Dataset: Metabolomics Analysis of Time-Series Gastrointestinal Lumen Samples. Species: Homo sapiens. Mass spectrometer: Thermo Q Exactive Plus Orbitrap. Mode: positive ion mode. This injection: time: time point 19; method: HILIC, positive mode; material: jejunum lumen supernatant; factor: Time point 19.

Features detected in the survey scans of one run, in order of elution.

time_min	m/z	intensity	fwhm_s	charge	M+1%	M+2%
13.11	118.0867	1.4e6	4	-	-	-
13.11	60.0448	8.7e5	5	-	-	-
13.13	167.1548	6.0e5	97	-	-	-
13.13	214.0676	1.9e5	4	-	-	-
13.13	88.1123	6.1e5	3	-	-	-
13.13	78.0421	1.4e5	4	-	-	-
13.15	75.1002	8.7e5	3	-	-	-
13.16	213.2287	1.3e5	3	-	-	-
13.17	92.0371	1.3e5	2	-	-	-
13.18	214.0304	5.7e5	4	-	-	-
13.19	90.0916	1.1e6	7	-	-	-
13.19	101.0793	5.2e5	75	-	-	-
13.19	88.1123	5.6e5	2	-	-	-
13.20	122.0968	1.2e6	6	-	-	-
13.21	118.0656	1.9e6	2	-	-	-
13.21	60.0448	8.5e5	7	-	-	-
13.22	214.0336	6.5e5	5	1	10	-
13.22	88.1123	5.8e5	2	-	-	-
13.22	214.1161	1.5e5	4	-	-	-
13.22	77.0387	1.8e6	4	-	-	-
13.22	102.1280	1.6e6	12	-	-	-
13.22	122.0968	1.3e6	4	-	-	-
13.22	101.0793	4.6e5	5	-	-	-
13.26	214.0304	5.7e5	2	-	-	-
13.27	80.9481	3.7e5	29	-	-	-
13.28	213.2288	1.3e5	4	-	-	-
13.28	139.1234	1.1e6	6	-	-	-
13.28	101.0793	4.6e5	4	-	-	-
13.29	111.0920	1.4e6	10	-	-	-
13.29	214.0353	5.2e5	5	-	-	-
13.29	214.0644	1.7e5	7	-	-	-
13.29	78.0422	1.6e5	10	-	-	-
13.29	214.1127	1.3e5	6	-	-	-
13.30	118.0867	1.2e6	1	-	-	-
13.30	143.1547	1.8e5	35	-	-	-
13.31	77.0387	1.8e6	5	-	-	-
13.33	139.1234	1.0e6	14	-	-	-
13.33	134.1180	3.1e5	28	-	-	-
13.33	75.1000	8.8e5	9	-	-	-
13.33	114.0917	5.5e5	19	-	-	-
13.33	92.0371	1.5e5	1	-	-	-
13.34	111.0920	1.3e6	4	-	-	-
13.34	214.1502	5.7e5	2	-	-	-
13.34	198.1816	1.5e5	3	-	-	-
13.35	78.0421	1.5e5	4	-	-	-
13.35	231.1115	1.5e5	5	-	-	-
13.35	105.0450	2.3e5	9	-	-	-
13.35	142.0041	1.7e5	2	-	-	-
13.35	214.0675	1.7e5	10	-	-	-
13.36	60.0448	8.6e5	5	-	-	-
13.36	122.0967	1.2e6	2	-	-	-
13.38	83.0606	6.5e5	35	1	4	-
13.38	102.1280	1.4e6	5	-	-	-
13.38	151.0970	1.8e5	56	-	-	-
13.39	113.1076	2.1e6	6	-	-	-
13.39	122.0968	1.3e6	10	-	-	-
13.40	111.0920	1.2e6	6	-	-	-
13.42	88.1123	4.9e5	5	-	-	-
13.43	95.0494	4.8e5	12	-	-	-
13.44	214.1024	1.1e6	26	-	-	-
13.44	60.0448	8.1e5	3	-	-	-
13.44	72.0811	2.0e6	1	-	-	-
13.44	90.0916	5.3e5	2	1	4	-
13.44	214.0675	1.8e5	5	-	-	-
13.45	142.0042	2.0e5	7	-	-	-
13.45	80.9481	4.0e5	10	-	-	-
13.46	101.0794	4.5e5	3	-	-	-
13.47	113.1078	1.9e6	2	-	-	-
13.48	214.1470	6.8e5	12	-	-	-
13.48	95.0494	4.7e5	8	-	-	-
13.49	182.1659	1.9e5	81	-	-	-
13.49	111.0920	1.2e6	6	-	-	-
13.49	102.1281	1.2e6	2	-	-	-
13.50	83.0606	6.7e5	2	-	-	-
13.50	122.0970	1.3e6	2	-	-	-
13.52	60.0448	9.0e5	2	-	-	-
13.52	163.1333	8.8e5	2	-	-	-
13.52	90.0916	4.8e5	3	-	-	-
13.52	196.1808	1.3e5	2	-	-	-
13.53	80.9481	4.3e5	6	-	-	-
13.53	72.0810	2.0e6	3	-	-	-
13.53	88.1123	5.1e5	1	-	-	-
13.53	214.1449	4.8e5	3	-	-	-
13.53	102.1280	1.3e6	5	-	-	-
13.53	158.0305	1.4e5	4	-	-	-
13.53	78.0422	1.4e5	5	-	-	-
13.55	122.0968	1.3e6	3	-	-	-
13.55	214.1508	4.0e5	2	-	-	-
13.55	213.2279	1.3e5	4	-	-	-
13.56	92.0371	1.5e5	3	-	-	-
13.56	88.1123	4.8e5	5	-	-	-
13.56	90.9769	1.7e5	20	-	-	-
13.58	72.0810	1.8e6	2	-	-	-
13.58	139.1234	9.8e5	12	-	-	-
13.58	122.0968	1.5e6	6	-	-	-
13.58	60.0448	8.7e5	3	-	-	-
13.58	214.0641	1.3e5	1	-	-	-
13.59	101.0793	5.1e5	7	-	-	-
13.59	383.4005	1.9e5	12	-	-	-
13.59	77.0387	1.8e6	2	1	8	-
13.60	113.1076	1.8e6	4	-	-	-
13.60	75.1000	6.3e5	1	-	-	-
13.61	214.0676	1.6e5	3	-	-	-
13.62	72.0810	1.7e6	3	-	-	-
13.62	80.9481	4.0e5	3	-	-	-
13.62	102.1280	1.1e6	3	-	-	-
13.62	95.0494	4.4e5	7	-	-	-
13.62	105.0450	2.0e5	20	-	-	-
13.63	77.0387	1.8e6	4	-	-	-
13.63	75.1000	6.7e5	9	-	-	-
13.63	214.0344	6.1e5	2	1	12	-
13.63	214.0711	2.9e5	10	-	-	-
13.63	214.1126	1.8e5	5	-	-	-
13.63	113.1076	1.6e6	4	-	-	-
13.65	72.0810	1.5e6	12	-	-	-
13.65	88.1123	4.3e5	3	1	6	-
13.66	102.1280	1.1e6	1	-	-	-
13.66	83.0606	6.9e5	7	-	-	-
13.67	214.1454	5.2e5	1	-	-	-
13.67	101.0793	4.6e5	3	-	-	-
13.67	113.1076	1.5e6	3	-	-	-
13.69	60.0447	1.1e6	1	-	-	-
13.69	162.9074	2.2e5	59	-	-	-
13.69	102.1280	9.8e5	2	-	-	-
13.70	77.0387	1.5e6	2	1	9	-
13.70	83.0606	7.5e5	2	-	-	-
13.70	82.9451	1.8e5	47	-	-	-
13.71	113.1076	1.5e6	2	-	-	-
13.71	122.0968	1.5e6	5	-	-	-
13.71	111.0920	1.1e6	1	-	-	-
13.71	114.0917	5.4e5	21	-	-	-
13.71	214.0304	5.0e5	1	-	-	-
13.71	214.0672	1.6e5	2	-	-	-
13.71	214.1162	1.3e5	9	-	-	-
13.72	196.1782	1.4e5	4	-	-	-
13.72	84.0810	4.1e5	12	-	-	-
13.72	61.0400	2.7e5	8	-	-	-
13.73	214.0334	6.2e5	2	1	12	-
13.73	78.0421	1.3e5	2	-	-	-
13.74	88.1123	4.3e5	2	-	-	-
13.74	214.1518	2.1e5	3	-	-	-
13.76	158.0305	1.4e5	11	-	-	-
13.76	139.1234	7.4e5	4	-	-	-
13.76	84.0810	3.6e5	3	-	-	-
13.77	119.0688	2.7e5	10	-	-	-
13.77	118.0866	9.0e5	4	-	-	-
13.78	122.0968	1.5e6	5	-	-	-
13.78	101.0793	5.2e5	8	-	-	-
13.78	214.1430	1.7e5	2	-	-	-
13.79	77.0387	1.7e6	5	-	-	-
13.79	80.0497	1.7e5	33	-	-	-
13.80	102.1280	9.2e5	3	-	-	-
13.80	84.0810	4.6e5	7	-	-	-
13.80	111.0920	9.8e5	8	-	-	-
13.80	214.0677	1.7e5	12	-	-	-
13.81	142.0042	2.0e5	11	-	-	-
13.82	60.0448	9.7e5	2	-	-	-
13.82	118.0866	7.7e5	3	-	-	-
13.82	83.0606	7.6e5	3	-	-	-
13.82	80.9481	4.1e5	12	-	-	-
13.82	139.1234	7.0e5	2	-	-	-
13.83	102.1280	8.3e5	2	-	-	-
13.84	77.0387	1.8e6	2	1	8	-
13.84	214.1447	4.6e5	2	-	-	-
13.84	122.0968	1.5e6	4	-	-	-
13.84	214.0308	6.1e5	2	1	12	-
13.85	214.1023	1.1e6	34	-	-	-
13.85	72.0810	1.1e6	3	-	-	-
13.85	102.1280	9.1e5	2	-	-	-
13.85	214.1482	6.7e5	20	-	-	-
13.85	95.0494	4.6e5	9	-	-	-
13.87	139.1234	6.7e5	3	-	-	-
13.87	77.0387	1.8e6	2	-	-	-
13.89	60.0448	1.0e6	5	-	-	-
13.89	102.1280	7.0e5	1	-	-	-
13.89	135.1020	5.8e5	5	-	-	-
13.90	214.0305	5.5e5	2	1	14	-
13.90	214.0330	6.7e5	8	1	11	-
13.90	101.0793	5.0e5	3	-	-	-
13.90	213.2282	1.5e5	2	-	-	-
13.90	60.0448	1.0e6	1	-	-	-
13.90	83.0606	7.5e5	4	-	-	-
13.90	214.1448	4.5e5	4	-	-	-
13.90	214.9537	1.5e5	1	-	-	-
13.91	77.0386	1.9e6	1	1	7	-
13.91	84.0810	6.2e5	1	-	-	-
13.91	72.0810	1.0e6	4	-	-	-
13.91	139.1233	7.4e5	1	-	-	-
13.91	118.0866	7.5e5	4	-	-	-
13.92	214.1161	1.3e5	7	-	-	-
13.93	83.0606	7.9e5	2	-	-	-
13.93	102.1280	7.6e5	3	-	-	-
13.93	80.9481	4.4e5	7	-	-	-
13.93	142.0041	2.0e5	4	-	-	-
13.93	122.0968	1.5e6	5	-	-	-
13.93	118.0865	7.2e5	2	-	-	-
13.93	139.1234	6.0e5	1	-	-	-
13.94	84.0810	5.8e5	3	1	6	-
13.94	101.0793	4.8e5	3	-	-	-
13.95	214.1506	5.5e5	6	-	-	-
13.96	60.0448	1.2e6	2	-	-	-
13.96	83.0606	8.0e5	1	-	-	-
13.96	214.1125	1.9e5	5	-	-	-
13.97	77.0387	2.1e6	4	1	9	-
13.97	102.1280	7.8e5	2	-	-	-
13.97	84.0810	6.0e5	2	-	-	-
13.98	61.0400	3.0e5	10	-	-	-
13.98	198.1901	1.9e5	6	-	-	-
13.99	122.0968	1.6e6	4	-	-	-
13.99	72.0810	8.6e5	3	-	-	-
13.99	111.0920	8.7e5	2	-	-	-
13.99	214.1469	6.2e5	3	-	-	-
13.99	139.1234	5.8e5	7	-	-	-
13.99	101.0793	5.1e5	4	-	-	-
14.00	144.9826	5.0e5	17	-	-	-
14.00	113.1076	8.3e5	5	-	-	-
14.00	214.0346	5.7e5	1	-	-	-
14.00	88.1123	3.3e5	3	-	-	-
14.00	196.1743	2.3e5	6	-	-	-
14.00	215.0981	1.4e5	5	-	-	-
14.00	213.2283	1.3e5	1	-	-	-
14.00	60.0448	1.2e6	3	-	-	-
14.02	214.0307	5.0e5	1	-	-	-
14.02	102.1280	7.9e5	3	-	-	-
14.02	118.0866	6.7e5	2	-	-	-
14.02	88.1123	3.8e5	2	-	-	-
14.02	78.0421	1.4e5	3	-	-	-
14.03	111.0919	8.7e5	3	-	-	-
14.03	80.9481	4.2e5	19	-	-	-
14.03	214.1506	4.4e5	2	-	-	-
14.04	214.0339	6.1e5	1	-	-	-
14.04	72.0810	7.8e5	2	-	-	-
14.05	114.0917	4.6e5	22	-	-	-
14.06	118.0870	4.7e5	2	-	-	-
14.06	122.0968	1.5e6	14	-	-	-
14.06	84.0810	7.1e5	4	-	-	-
14.06	101.0793	5.1e5	3	-	-	-
14.07	83.0605	8.3e5	2	-	-	-
14.07	111.0920	7.6e5	3	-	-	-
14.07	102.1280	6.7e5	15	-	-	-
14.08	113.1076	8.0e5	3	-	-	-
14.08	72.0810	6.6e5	3	-	-	-
14.09	83.0605	8.6e5	1	-	-	-
14.09	214.0668	1.5e5	1	-	-	-
14.10	84.0810	9.1e5	3	-	-	-
14.10	83.0606	8.2e5	3	-	-	-
14.10	77.0387	2.0e6	3	1	8	-
14.10	214.0340	6.6e5	4	-	-	-
14.10	61.0400	3.1e5	8	-	-	-
14.10	142.0042	2.0e5	10	-	-	-
14.13	113.1076	7.0e5	1	-	-	-
14.13	72.0810	6.2e5	2	-	-	-
14.14	135.1019	5.4e5	11	-	-	-
14.14	118.0865	5.2e5	4	-	-	-
14.14	101.0793	5.0e5	3	-	-	-
14.14	83.0606	7.9e5	1	-	-	-
14.14	214.0350	6.2e5	1	-	-	-
14.15	95.0494	4.2e5	18	-	-	-
14.15	88.1123	3.0e5	6	-	-	-
14.15	72.0810	6.3e5	1	1	5	-
14.15	113.1076	6.4e5	1	-	-	-
14.15	214.1445	5.1e5	3	-	-	-
14.15	92.0372	4.3e5	1	-	-	-
14.17	60.0448	1.2e6	9	-	-	-
14.17	214.1023	1.3e6	19	-	-	-
14.17	214.0323	7.1e5	4	1	11	-
14.17	214.0676	1.8e5	2	-	-	-
14.17	101.0793	4.7e5	1	-	-	-
14.18	113.1076	6.2e5	2	-	-	-
14.18	118.0866	4.8e5	7	-	-	-
14.19	61.0400	2.7e5	5	-	-	-
14.20	72.0810	5.1e5	2	-	-	-
14.20	214.1487	6.6e5	6	-	-	-
14.20	214.0363	3.2e5	1	-	-	-
14.20	214.0296	3.2e5	1	-	-	-
14.21	113.1076	6.1e5	1	-	-	-
14.21	60.0448	1.4e6	4	-	-	-
14.21	88.1123	2.5e5	3	-	-	-
14.22	77.0387	1.8e6	3	-	-	-
14.23	83.0606	1.0e6	5	-	-	-
14.23	142.0041	1.6e5	1	-	-	-
14.23	102.0916	1.3e5	9	-	-	-
14.24	215.1052	1.3e5	3	-	-	-
14.25	72.0810	5.2e5	3	-	-	-
14.27	122.0968	1.5e6	4	-	-	-
14.27	144.9826	4.8e5	10	-	-	-
14.27	88.1123	2.6e5	29	-	-	-
14.27	214.0360	4.3e5	3	-	-	-
14.27	142.0042	2.1e5	6	-	-	-
14.28	77.0387	1.9e6	2	-	-	-
14.28	214.0323	6.8e5	9	-	-	-
14.28	214.0643	1.3e5	2	-	-	-
14.28	83.0606	8.7e5	2	-	-	-
14.28	61.0400	2.8e5	15	-	-	-
14.29	118.0866	4.3e5	18	-	-	-
14.31	214.1126	1.9e5	3	-	-	-
14.31	196.1807	1.4e5	8	-	-	-
14.32	84.0810	1.4e6	7	-	-	-
14.32	83.0606	1.0e6	3	1	7	-
14.32	214.1501	5.5e5	2	-	-	-
14.32	214.1162	1.5e5	6	-	-	-
14.32	60.0448	1.5e6	3	-	-	-
14.33	158.0305	1.4e5	5	-	-	-
14.33	111.0920	6.5e5	28	-	-	-
14.33	101.0794	5.6e5	5	-	-	-
14.33	92.0371	3.9e5	10	-	-	-
14.34	122.0968	1.5e6	5	-	-	-
14.34	214.0644	1.6e5	2	-	-	-
14.35	77.0387	1.9e6	5	1	7	-
14.35	83.0606	9.7e5	3	-	-	-
14.36	139.1234	3.8e5	12	-	-	-
14.36	119.0688	3.0e5	4	-	-	-
14.37	214.1469	6.6e5	4	-	-	-
14.37	101.0793	5.1e5	4	-	-	-
14.37	214.0293	3.6e5	1	-	-	-
14.38	60.0448	1.5e6	8	-	-	-
14.38	119.0688	2.9e5	15	-	-	-
14.38	80.0497	2.3e5	35	-	-	-
14.38	163.1333	1.1e6	69	-	-	-
14.38	213.2276	1.3e5	2	-	-	-
14.39	214.0672	1.5e5	6	-	-	-
14.39	113.1076	4.4e5	11	-	-	-
14.39	102.1280	6.0e5	2	-	-	-
14.39	214.1093	3.4e5	6	-	-	-
14.40	77.0386	1.9e6	1	-	-	-
14.40	135.1020	5.8e5	15	-	-	-
14.41	84.0810	1.1e6	2	-	-	-
14.41	214.1446	5.1e5	3	1	8	-
14.42	124.0873	1.3e5	11	-	-	-
14.44	214.0296	3.7e5	2	-	-	-
14.44	135.1019	6.1e5	3	-	-	-
14.45	102.1280	6.5e5	4	-	-	-
14.45	214.1487	6.0e5	8	-	-	-
14.46	196.1793	1.3e5	6	-	-	-
14.46	77.0387	1.8e6	2	-	-	-
14.46	214.1161	1.4e5	5	-	-	-
14.47	83.0606	8.3e5	2	-	-	-
14.48	60.0448	1.0e6	5	-	-	-
14.48	214.0676	1.8e5	3	-	-	-
14.49	122.0968	1.7e6	7	-	-	-
14.49	214.0299	4.5e5	1	-	-	-
14.49	95.0494	3.8e5	3	-	-	-
14.49	61.0400	2.7e5	9	-	-	-
14.50	77.0387	1.7e6	2	-	-	-
14.50	214.0335	6.5e5	10	1	12	-
14.50	196.1807	1.3e5	4	-	-	-
14.50	214.1443	3.9e5	2	-	-	-
14.51	122.0968	1.7e6	4	-	-	-
14.51	102.1280	5.9e5	13	-	-	-
14.51	75.1000	4.6e5	4	-	-	-
14.52	196.1743	2.8e5	2	-	-	-
14.52	101.0793	5.2e5	1	-	-	-
14.56	77.0387	1.9e6	4	1	8	-
14.56	60.0448	8.3e5	1	1	7	-
14.56	214.1480	6.5e5	7	-	-	-
14.56	101.0793	5.9e5	3	-	-	-
14.56	214.0306	5.5e5	2	-	-	-
14.58	101.0793	6.1e5	2	-	-	-
14.58	196.1801	1.4e5	4	-	-	-
14.59	83.0606	6.4e5	5	-	-	-
14.60	77.0387	1.6e6	2	-	-	-
14.60	135.1020	7.4e5	8	-	-	-
14.62	60.0448	7.5e5	2	-	-	-
14.62	214.0344	5.6e5	7	-	-	-
14.63	101.0794	6.4e5	4	-	-	-
14.63	60.0448	8.0e5	5	-	-	-
14.65	214.0677	1.7e5	4	-	-	-
14.65	61.0400	2.4e5	1	-	-	-
14.66	72.0810	2.6e5	3	-	-	-
14.66	122.0968	1.6e6	5	-	-	-
14.67	80.0497	2.3e5	4	-	-	-
14.67	158.0305	1.5e5	12	-	-	-
14.67	196.1808	1.4e5	13	-	-	-
14.68	214.1454	5.1e5	3	-	-	-
14.68	214.0306	5.0e5	5	-	-	-
14.69	102.1280	4.7e5	1	-	-	-
14.69	114.0917	4.6e5	24	-	-	-
14.69	61.0400	2.3e5	4	-	-	-
14.70	83.0606	5.6e5	2	-	-	-
14.70	102.1280	5.1e5	12	-	-	-
14.70	214.1127	1.7e5	3	-	-	-
14.71	72.0810	3.1e5	6	-	-	-
14.72	60.0448	7.7e5	2	-	-	-
14.72	83.0606	6.4e5	3	-	-	-
14.74	114.0917	4.3e5	6	-	-	-
14.74	77.0387	1.7e6	3	-	-	-
14.75	75.1000	4.2e5	5	-	-	-
14.77	214.0366	2.7e5	1	-	-	-
14.79	92.0371	2.5e5	5	-	-	-
14.80	163.1333	9.8e5	7	-	-	-
14.80	214.1504	4.9e5	3	-	-	-
14.81	77.0387	1.7e6	3	1	9	-
14.81	83.0606	6.4e5	4	1	4	-
14.81	101.0793	6.3e5	4	-	-	-
14.82	122.0968	1.6e6	2	-	-	-
14.82	111.0920	4.5e5	7	-	-	-
14.82	95.0494	3.5e5	3	-	-	-
14.83	72.0810	2.6e5	9	-	-	-
14.84	122.0968	1.7e6	2	-	-	-
14.84	119.0688	2.4e5	4	-	-	-
